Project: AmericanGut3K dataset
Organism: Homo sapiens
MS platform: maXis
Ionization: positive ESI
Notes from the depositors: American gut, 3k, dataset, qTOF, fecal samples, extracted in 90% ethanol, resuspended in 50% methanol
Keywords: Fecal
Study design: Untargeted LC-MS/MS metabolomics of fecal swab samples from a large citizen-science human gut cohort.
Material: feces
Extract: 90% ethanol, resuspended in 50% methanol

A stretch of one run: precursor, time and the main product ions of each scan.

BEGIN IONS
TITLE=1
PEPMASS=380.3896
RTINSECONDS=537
380.3916 100
286.1811 11
128.1422 10
255.2211 9
363.3255 8
139.1403 8
268.2146 8
157.0999 7
199.1131 7
267.2373 7
364.2887 6
135.1173 6
340.3538 5
END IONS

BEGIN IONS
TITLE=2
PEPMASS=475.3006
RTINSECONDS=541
98.9853 100
267.1729 14
251.0468 10
435.3663 10
363.1758 7
307.1050 7
116.9955 6
419.2362 6
473.3136 5
475.3013 4
420.2267 3
436.3687 3
283.2577 2
267.1425 2
364.1762 2
138.0568 2
END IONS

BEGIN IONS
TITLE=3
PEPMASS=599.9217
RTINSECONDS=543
227.1988 100
255.2340 63
228.2064 26
599.9269 25
117.0901 22
597.4732 12
215.1445 12
311.2961 12
256.2328 11
221.1381 11
580.5272 10
135.1183 10
267.1899 9
131.0723 9
173.1281 9
183.1680 9
562.5651 9
177.1153 8
END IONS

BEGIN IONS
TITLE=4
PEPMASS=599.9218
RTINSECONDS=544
255.2323 100
227.2040 84
599.9244 39
597.4320 14
175.1378 14
228.2006 13
256.2360 12
87.0434 12
178.1145 12
109.0998 9
595.7554 9
291.2312 9
371.2436 9
397.7706 9
115.0737 9
133.0956 9
146.1060 8
271.2335 7
END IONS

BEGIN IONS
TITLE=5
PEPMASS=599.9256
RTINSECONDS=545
227.2016 100
255.2335 86
599.9277 55
256.2349 27
171.1402 23
283.2685 18
89.0587 15
591.4111 12
175.1347 10
228.1952 9
377.2165 9
183.1743 9
200.1266 9
597.4503 9
95.0874 9
317.2074 8
596.9700 8
117.0907 8
END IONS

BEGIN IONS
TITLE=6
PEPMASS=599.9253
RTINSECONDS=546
255.2322 100
227.2002 74
599.9294 33
256.2388 16
597.4279 14
87.0469 13
228.2047 12
177.1130 11
133.0892 10
197.0160 9
311.2961 8
345.2302 8
199.1720 8
105.9979 7
317.2148 6
118.8935 6
283.2674 6
412.1275 6
END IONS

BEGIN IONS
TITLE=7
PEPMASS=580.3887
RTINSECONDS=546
580.3929 100
255.2318 26
227.1985 25
564.5497 11
277.2136 9
578.4062 9
283.1853 9
256.2377 8
228.2015 8
299.2577 8
577.9068 7
81.0322 7
233.1766 7
278.2251 7
546.5240 7
279.2319 6
284.2932 6
295.2417 6
END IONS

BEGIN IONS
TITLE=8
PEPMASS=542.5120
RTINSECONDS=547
542.5180 100
524.4980 51
252.2691 37
522.4850 37
540.4962 36
270.2809 34
540.4373 23
506.5005 22
369.2474 13
488.4910 13
525.4918 12
102.0641 11
123.1179 11
312.2619 11
115.0792 10
240.2711 10
256.2636 10
521.4809 10
END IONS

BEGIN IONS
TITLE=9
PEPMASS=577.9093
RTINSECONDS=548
227.2037 100
255.2323 81
577.9116 50
256.2344 31
575.4730 29
175.1355 24
117.0944 24
186.1229 23
277.2181 21
215.1455 17
228.2056 16
87.0451 15
157.1047 15
257.2399 14
295.2288 11
323.2590 11
559.4783 10
263.2363 10
END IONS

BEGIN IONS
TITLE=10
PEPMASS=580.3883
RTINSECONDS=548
580.3875 100
227.2021 25
117.0912 20
255.2374 16
295.2325 14
175.1329 13
578.4222 12
256.2336 12
277.2188 11
564.5334 10
186.1254 9
577.9033 9
233.1801 9
279.2313 8
215.1470 7
244.1593 6
278.2215 6
81.0302 6
END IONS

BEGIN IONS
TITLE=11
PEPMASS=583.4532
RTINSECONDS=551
583.4561 100
580.3908 17
279.2310 12
580.8859 10
581.4399 6
81.0286 6
175.1333 5
244.1679 5
157.1134 5
283.2599 5
199.1368 5
297.2458 4
89.0610 4
581.3887 4
186.1142 4
255.2313 4
280.2394 4
301.2118 4
END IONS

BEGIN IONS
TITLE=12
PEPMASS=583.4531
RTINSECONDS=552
581.4388 100
583.4542 76
280.2346 5
562.4792 5
580.8868 4
580.3831 4
279.2381 4
175.1282 4
117.0956 4
263.2397 3
83.0854 3
283.2626 3
581.3424 3
368.3592 3
233.1752 2
END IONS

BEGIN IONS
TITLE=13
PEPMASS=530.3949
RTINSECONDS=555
430.3831 100
165.0927 67
431.3884 42
510.4881 23
164.0831 19
528.4982 16
432.3958 13
511.4884 13
206.1252 10
205.1272 9
238.2520 8
265.1055 8
227.2053 7
187.1463 6
149.0984 6
528.3905 6
528.4154 6
233.1712 6
END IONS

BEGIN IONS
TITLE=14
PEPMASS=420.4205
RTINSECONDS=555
420.4160 100
352.3639 18
119.0848 17
364.3628 16
227.2014 12
418.2849 10
362.3702 10
163.0631 9
97.1004 9
286.3260 9
346.3502 7
135.1181 7
350.3374 6
352.2276 6
304.3076 6
335.3475 6
110.0958 5
418.2493 5
END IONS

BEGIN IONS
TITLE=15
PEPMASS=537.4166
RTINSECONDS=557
537.4120 100
282.2811 24
277.0319 9
133.0853 8
198.9075 8
535.5553 8
535.2585 7
534.4298 6
289.7608 5
333.2585 5
104.0688 5
214.1843 5
262.2546 5
504.4736 5
435.2326 4
534.4986 4
216.9216 4
518.4427 4
END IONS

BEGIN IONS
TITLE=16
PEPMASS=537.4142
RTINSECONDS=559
537.4127 100
282.2815 9
115.0552 6
283.2858 5
283.2596 5
100.0799 5
299.3095 4
117.0598 4
409.8917 4
518.4470 4
117.0949 3
92.0611 3
203.1239 3
535.4719 3
355.0641 3
312.2968 3
161.0799 3
160.1227 3
END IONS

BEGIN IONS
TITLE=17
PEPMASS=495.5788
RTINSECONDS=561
98.9842 100
267.1752 24
435.3587 18
116.9997 12
436.3675 9
435.3986 8
268.1716 7
457.3424 7
173.0247 7
283.1857 7
85.0678 6
493.5451 6
175.1207 6
432.3703 6
243.2877 5
274.2741 5
449.7286 5
247.1170 5
END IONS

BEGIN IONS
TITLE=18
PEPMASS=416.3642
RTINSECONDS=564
416.3642 100
151.0758 93
150.0690 15
152.0806 12
191.1083 11
205.1246 10
165.0935 7
177.0934 6
192.1093 5
121.1123 5
122.0731 5
164.0742 5
150.1056 3
178.1051 3
96.0896 3
373.3086 3
391.2780 3
97.0996 3
END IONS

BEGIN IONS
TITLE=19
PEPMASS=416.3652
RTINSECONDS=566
416.3668 100
151.0765 65
191.1073 12
150.0670 12
177.0900 8
205.1208 8
152.0833 7
122.0747 3
176.0790 3
163.0758 2
111.0445 2
165.0931 2
192.1075 2
97.1009 2
373.3132 2
215.1478 1
159.0794 1
164.0823 1
END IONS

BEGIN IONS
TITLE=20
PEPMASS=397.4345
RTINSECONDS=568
129.0946 100
228.2352 87
160.1365 68
338.3470 68
203.1805 64
395.3530 62
197.1336 60
256.2600 55
144.1340 49
161.1338 47
168.9663 47
353.2355 34
END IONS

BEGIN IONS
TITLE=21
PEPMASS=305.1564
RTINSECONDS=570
305.1556 100
80.0497 20
113.0605 14
241.0336 11
302.8800 11
END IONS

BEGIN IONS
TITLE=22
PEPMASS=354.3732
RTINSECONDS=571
354.3759 100
284.2957 13
298.3088 13
260.1669 9
199.1493 8
108.0239 7
END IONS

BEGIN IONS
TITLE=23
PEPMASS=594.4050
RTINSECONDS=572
594.4026 100
283.2638 24
591.9151 18
227.2020 15
592.4182 13
284.2630 12
255.2346 11
81.0708 11
117.0901 8
309.3047 7
87.0442 6
311.3001 6
314.2849 6
175.0845 6
215.0368 5
257.1725 5
334.2006 5
299.2613 5
END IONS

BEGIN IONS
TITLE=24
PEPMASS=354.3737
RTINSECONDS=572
354.3763 100
298.3080 12
284.2966 10
117.0699 8
237.1530 5
END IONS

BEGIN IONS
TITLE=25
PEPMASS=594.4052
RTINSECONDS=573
594.4055 100
227.2025 16
255.2309 12
283.2625 10
591.9298 9
592.3857 7
592.5278 7
310.3122 7
592.4245 7
89.0630 6
313.2761 6
109.1010 5
281.2465 5
151.1506 4
165.1694 4
591.3584 4
165.1045 4
578.8377 4
END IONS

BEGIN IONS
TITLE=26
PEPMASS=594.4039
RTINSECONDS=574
594.4028 100
283.2672 39
255.2341 18
311.2958 15
592.5383 14
592.4241 14
256.2363 10
299.2517 9
193.2008 9
227.2066 9
591.9420 8
591.5045 8
592.4747 8
81.0717 7
163.1528 7
95.0844 7
310.3098 7
107.0690 6
END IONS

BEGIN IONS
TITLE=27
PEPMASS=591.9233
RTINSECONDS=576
589.3582 100
227.2061 93
310.3040 91
591.9213 84
177.1659 68
255.2355 68
163.1507 60
81.0704 56
588.5985 56
135.1209 53
573.5123 49
210.1422 48
137.1317 45
294.2872 45
588.8929 45
265.2472 44
311.3047 44
200.1741 43
END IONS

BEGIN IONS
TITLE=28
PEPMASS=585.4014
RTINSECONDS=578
283.2638 100
265.2548 69
284.2670 20
247.2435 18
585.3995 16
227.2014 14
109.1019 12
83.0869 11
255.2315 10
167.1440 10
524.4995 9
266.2560 9
153.1246 7
547.5057 7
199.1686 6
154.1311 6
191.1841 6
121.1038 5
END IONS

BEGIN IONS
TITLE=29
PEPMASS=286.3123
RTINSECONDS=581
286.3090 100
84.0816 8
85.1007 7
284.2968 6
147.8245 6
226.0927 6
267.1661 6
239.8742 5
END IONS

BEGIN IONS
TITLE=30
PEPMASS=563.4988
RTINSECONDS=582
561.3225 100
282.2826 22
515.3192 17
560.4154 11
310.3058 11
395.3896 10
263.2385 9
115.0715 8
546.5283 8
133.0797 7
547.3413 7
300.3037 6
85.0270 5
283.2862 5
281.2966 5
169.1384 5
211.2491 5
148.0994 5
END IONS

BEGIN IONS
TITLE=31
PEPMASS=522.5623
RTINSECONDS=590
472.5578 100
284.2986 80
270.2825 76
519.3113 71
479.3594 66
411.4419 61
252.2722 59
519.3651 59
223.2219 58
98.9841 53
520.3052 51
87.0567 46
279.2819 44
311.3027 41
491.3330 39
503.2906 39
97.0979 37
506.5224 37
END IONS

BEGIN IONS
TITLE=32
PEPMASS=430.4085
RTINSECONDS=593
430.4032 100
235.2493 20
147.1185 13
177.0927 11
191.1077 10
98.9860 9
175.1160 9
342.3200 9
95.0874 9
176.1528 9
192.0070 8
208.1729 8
135.1158 7
185.0999 7
192.1702 7
109.1037 7
197.1698 7
356.3347 7
END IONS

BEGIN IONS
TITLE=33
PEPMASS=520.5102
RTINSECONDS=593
520.5165 100
264.2679 70
518.3440 62
270.3218 41
517.3300 39
233.1964 35
264.2275 34
82.0661 28
265.2759 26
124.1254 25
133.0899 25
493.7318 25
515.2000 25
282.2552 23
83.0856 21
517.4417 21
283.2916 17
482.3347 17
END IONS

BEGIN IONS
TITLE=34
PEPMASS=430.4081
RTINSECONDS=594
430.4061 100
165.0913 12
247.2457 7
428.2982 5
219.1849 5
251.1278 5
248.2442 5
327.2803 5
167.0694 5
397.3905 4
220.0875 4
95.0825 4
107.0871 4
264.2328 4
307.1556 4
166.1007 4
303.2265 4
151.1464 3
END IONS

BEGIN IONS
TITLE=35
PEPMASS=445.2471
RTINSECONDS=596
443.3058 100
399.2393 89
400.2488 56
443.2688 36
176.0774 27
442.3593 25
383.2939 24
291.2985 23
423.9561 23
443.4157 19
END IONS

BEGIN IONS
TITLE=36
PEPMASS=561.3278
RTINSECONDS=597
561.3217 100
559.3799 76
279.2336 20
559.5119 14
245.2270 12
559.0809 11
243.2053 10
263.2343 9
515.3198 9
239.1980 8
411.1944 7
165.0770 7
559.3196 7
163.1529 6
282.2451 6
482.2359 6
175.1306 5
124.0827 5
END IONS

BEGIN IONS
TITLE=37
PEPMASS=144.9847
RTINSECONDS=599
121.9660 100
144.9845 79
123.9636 11
131.9604 9
90.9371 4
END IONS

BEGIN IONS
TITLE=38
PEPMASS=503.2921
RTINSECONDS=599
457.2691 100
118.0935 93
500.3799 85
436.9929 78
109.1050 76
459.2988 71
445.4510 66
483.3526 61
485.3377 61
487.2433 59
501.3434 51
501.4360 51
264.2648 49
399.2359 49
241.0853 46
END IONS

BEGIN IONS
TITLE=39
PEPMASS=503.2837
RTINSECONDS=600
503.2817 100
501.2982 13
249.1606 7
311.2963 7
445.2597 6
501.3383 6
458.2395 5
500.3777 5
218.0790 5
501.3738 4
457.2620 4
296.3000 3
END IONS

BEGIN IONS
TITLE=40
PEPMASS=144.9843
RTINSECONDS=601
121.9669 100
144.9840 32
131.9614 29
123.9610 4
END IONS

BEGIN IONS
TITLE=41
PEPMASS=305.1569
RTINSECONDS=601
305.1574 100
303.3058 8
80.0490 7
264.9448 7
END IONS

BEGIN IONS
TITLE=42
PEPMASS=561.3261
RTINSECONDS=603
561.3220 100
559.3839 49
559.5185 12
515.3132 11
546.5311 7
133.0853 7
245.2258 6
457.2831 6
225.1752 6
165.0903 6
281.2935 6
357.2000 5
87.0443 5
154.1203 5
158.9651 5
559.5929 5
415.2238 5
516.3125 5
END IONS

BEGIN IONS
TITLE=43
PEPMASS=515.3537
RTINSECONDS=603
515.3589 100
466.3542 14
469.3648 12
200.1335 9
512.4219 9
499.3467 9
495.3906 7
313.1883 6
355.2021 5
END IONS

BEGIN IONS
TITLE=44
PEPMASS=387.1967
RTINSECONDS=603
387.1968 100
371.2318 14
385.2603 11
256.0510 10
177.1326 9
213.1098 6
341.1964 6
END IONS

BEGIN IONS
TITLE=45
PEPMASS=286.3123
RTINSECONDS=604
286.3120 100
186.0800 9
177.0390 7
205.1579 7
284.3300 7
135.0788 6
267.1999 6
270.9152 5
END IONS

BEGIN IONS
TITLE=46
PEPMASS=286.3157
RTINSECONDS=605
286.3123 100
284.3336 10
253.9060 6
258.1325 6
281.9168 6
83.0852 5
END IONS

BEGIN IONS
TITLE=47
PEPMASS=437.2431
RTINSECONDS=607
98.9849 100
116.9936 8
274.2271 6
227.2057 5
305.1723 5
421.3539 5
216.1804 4
379.1514 4
80.9750 4
423.3301 4
174.1864 3
127.1491 3
156.1033 3
END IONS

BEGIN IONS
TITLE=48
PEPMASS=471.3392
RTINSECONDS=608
468.3510 100
97.0919 62
469.4600 40
451.3475 38
404.9730 34
469.3495 34
415.2232 29
END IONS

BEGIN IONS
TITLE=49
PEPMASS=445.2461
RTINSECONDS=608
445.2435 100
443.3080 25
434.2402 9
442.4235 8
442.3013 7
347.3180 5
399.2383 4
END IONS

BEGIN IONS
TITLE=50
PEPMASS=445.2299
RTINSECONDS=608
443.3032 100
399.2204 43
388.2432 26
213.1544 25
443.4129 24
132.0718 19
324.1466 17
END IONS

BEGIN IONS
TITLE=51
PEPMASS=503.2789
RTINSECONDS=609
503.2859 100
457.2752 16
501.3973 11
501.4966 8
310.3171 7
458.2917 7
358.1892 6
353.2257 6
445.2651 6
264.2750 5
END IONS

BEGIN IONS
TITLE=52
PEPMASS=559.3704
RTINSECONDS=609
556.6198 100
515.3176 82
556.4497 82
264.2521 80
457.2820 76
557.3261 73
128.0679 71
183.0613 64
188.0807 60
342.7431 60
411.2596 60
557.4636 56
346.3580 47
311.2921 44
516.3116 42
541.5259 42
556.4105 40
END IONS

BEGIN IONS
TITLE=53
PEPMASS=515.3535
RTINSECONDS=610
515.3532 100
513.4039 12
146.1044 11
489.7772 10
171.0954 9
124.1126 8
512.4676 7
116.0727 6
137.0878 6
457.4493 6
513.4565 6
121.1027 6
411.2707 6
263.1467 5
186.1652 5
512.4068 5
513.3544 5
512.5217 5
END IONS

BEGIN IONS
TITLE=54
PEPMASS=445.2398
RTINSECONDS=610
445.2378 100
443.2998 25
341.1999 16
443.3401 16
399.2401 10
242.8925 9
133.0854 9
88.0161 8
225.0436 8
173.1189 7
443.2507 7
372.2313 6
427.3576 6
END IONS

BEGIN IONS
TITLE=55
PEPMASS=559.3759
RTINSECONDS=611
559.3823 100
145.0860 16
515.3184 10
124.0941 9
384.1116 9
311.2970 8
557.3801 8
556.3570 7
87.0424 7
557.3474 6
135.0832 6
501.4518 6
516.3255 6
557.5038 6
187.1334 6
388.1226 6
220.1987 5
469.3045 5
END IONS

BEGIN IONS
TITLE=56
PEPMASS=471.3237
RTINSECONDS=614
289.1956 100
469.2921 74
468.3545 70
402.9727 57
469.4320 50
205.1836 37
END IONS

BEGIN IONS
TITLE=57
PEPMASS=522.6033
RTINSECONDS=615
522.5977 100
519.2694 13
95.0878 12
405.2259 9
270.3258 9
479.3157 8
89.0589 8
311.2884 7
369.4056 7
411.3495 7
179.1785 7
520.8638 7
480.3231 7
399.7663 6
438.9536 6
207.1739 5
467.3730 5
519.5715 5
END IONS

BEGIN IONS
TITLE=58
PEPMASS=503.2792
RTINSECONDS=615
503.2839 100
457.2830 22
501.3615 13
97.1022 10
442.4030 10
501.2943 8
311.2864 8
283.2560 8
459.2886 6
501.4058 5
501.4466 5
END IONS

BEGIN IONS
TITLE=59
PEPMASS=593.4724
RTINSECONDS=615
593.4777 100
311.2323 12
591.5994 11
325.2856 8
591.5215 8
573.4152 8
301.1679 6
311.3036 6
382.2082 6
591.4084 5
235.1988 5
523.2431 5
429.2813 5
590.0766 5
169.1908 5
299.0549 5
555.4634 5
574.5461 5
END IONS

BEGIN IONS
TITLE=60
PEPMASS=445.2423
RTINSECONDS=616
445.2403 100
443.3464 19
399.2398 17
443.3293 15
119.0742 9
384.9142 8
443.2473 7
317.2262 6
341.1843 6
410.1537 5
END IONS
